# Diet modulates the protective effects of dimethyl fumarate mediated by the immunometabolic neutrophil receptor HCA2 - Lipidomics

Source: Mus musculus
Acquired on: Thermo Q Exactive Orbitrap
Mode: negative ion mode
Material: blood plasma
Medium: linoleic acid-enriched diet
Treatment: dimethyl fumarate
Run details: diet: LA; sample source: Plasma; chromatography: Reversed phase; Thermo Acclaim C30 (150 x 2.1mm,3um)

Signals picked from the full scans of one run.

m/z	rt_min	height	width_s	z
483.798	0.39	1.7e5	7	-
469.782	0.39	1.6e5	7	-
497.813	0.39	7.3e4	7	-
352.854	0.39	5.8e4	7	-
366.870	0.39	4.5e4	8	-
670.733	0.39	3.5e4	11	-
594.841	1.22	2.6e5	10	-
520.908	1.22	2.4e5	6	-
1608.875	1.22	2.3e5	13	1
1651.896	1.22	2.3e5	11	1
510.880	1.25	4.8e5	8	-
1431.769	1.25	4.3e5	16	1
1387.742	1.25	4.3e5	13	-
568.839	1.25	3.9e5	8	-
506.796	1.25	3.8e5	6	-
516.825	1.25	3.6e5	8	-
560.807	1.25	3.6e5	8	-
584.813	1.25	3.5e5	10	-
508.794	1.25	3.5e5	9	-
578.867	1.25	3.2e5	10	-
1563.846	1.25	3.2e5	11	1
526.854	1.25	3.0e5	10	-
1476.797	1.25	3.0e5	11	1
554.727	1.25	2.3e5	9	-
1389.743	1.25	2.2e5	11	-
1695.922	1.25	1.9e5	11	-
662.829	1.25	1.7e5	6	-
646.856	1.25	1.6e5	10	-
411.122	1.25	1.4e5	11	-
598.829	1.25	1.3e5	10	-
306.918	1.25	1.2e5	8	-
540.867	1.25	1.2e5	12	-
359.119	1.27	3.0e5	11	-
460.648	1.27	3.0e5	9	-
458.650	1.27	2.8e5	9	-
268.800	1.27	2.7e5	9	-
524.769	1.27	2.1e5	9	-
1211.640	1.27	2.0e5	9	-
470.676	1.27	1.9e5	9	-
560.852	1.27	1.8e5	9	-
1667.830	1.27	1.7e5	9	-
261.041	1.27	1.7e5	11	-
602.836	1.27	1.4e5	6	-
534.850	1.27	1.4e5	9	-
476.891	1.27	9.7e4	10	-
395.096	1.32	5.2e5	17	-
1475.796	1.36	4.8e5	13	-
1519.821	1.36	4.3e5	13	1
1388.746	1.36	3.1e5	13	-
366.985	1.40	9.9e5	11	-
428.111	1.40	7.9e5	11	-
316.041	1.40	7.5e5	11	-
418.999	1.40	6.6e5	11	-
269.075	1.40	6.1e5	11	-
400.097	1.40	5.0e5	11	-
298.978	1.40	4.6e5	11	-
450.119	1.40	4.1e5	14	-
311.019	1.40	3.4e5	11	-
388.977	1.40	3.1e5	11	-
412.116	1.40	2.8e5	11	-
315.049	1.40	2.0e5	18	-
512.268	1.40	1.7e5	11	-
621.120	1.45	5.8e5	9	-
496.274	1.45	4.8e5	11	-
605.156	1.45	3.9e5	9	-
659.071	1.45	3.9e5	11	-
687.071	1.45	3.2e5	22	-
627.138	1.45	2.8e5	11	-
671.102	1.45	2.7e5	19	-
273.073	1.50	6.5e5	13	-
449.275	1.50	4.9e5	10	-
347.003	1.50	4.5e5	29	-
363.217	1.50	4.0e5	10	-
300.005	1.55	1.0e6	36	-
498.289	1.55	9.5e5	17	1
341.999	1.55	8.9e5	38	-
331.191	1.55	6.1e5	17	-
439.246	1.55	5.9e5	10	-
283.155	1.55	4.8e5	21	-
345.206	1.55	4.2e5	7	-
305.142	1.55	3.3e5	8	-
725.025	1.55	1.6e5	14	-
407.280	1.58	1.1e6	11	1
497.167	1.58	4.9e5	11	-
556.325	1.58	2.5e5	11	-
731.035	1.58	2.2e5	19	-
709.054	1.58	2.1e5	25	-
703.042	1.58	1.9e5	25	-
498.930	1.58	1.8e5	10	-
358.169	1.58	1.5e5	8	-
693.084	1.58	1.1e5	11	-
315.041	1.62	1.0e6	53	-
267.160	1.62	9.5e5	13	1
365.023	1.62	4.4e5	10	-
427.169	1.62	2.8e5	8	-
309.040	1.62	2.0e5	10	-
419.079	1.62	1.8e5	10	-
345.170	1.62	1.5e5	8	-
333.207	1.62	1.3e5	6	-
405.264	1.64	1.2e5	8	-
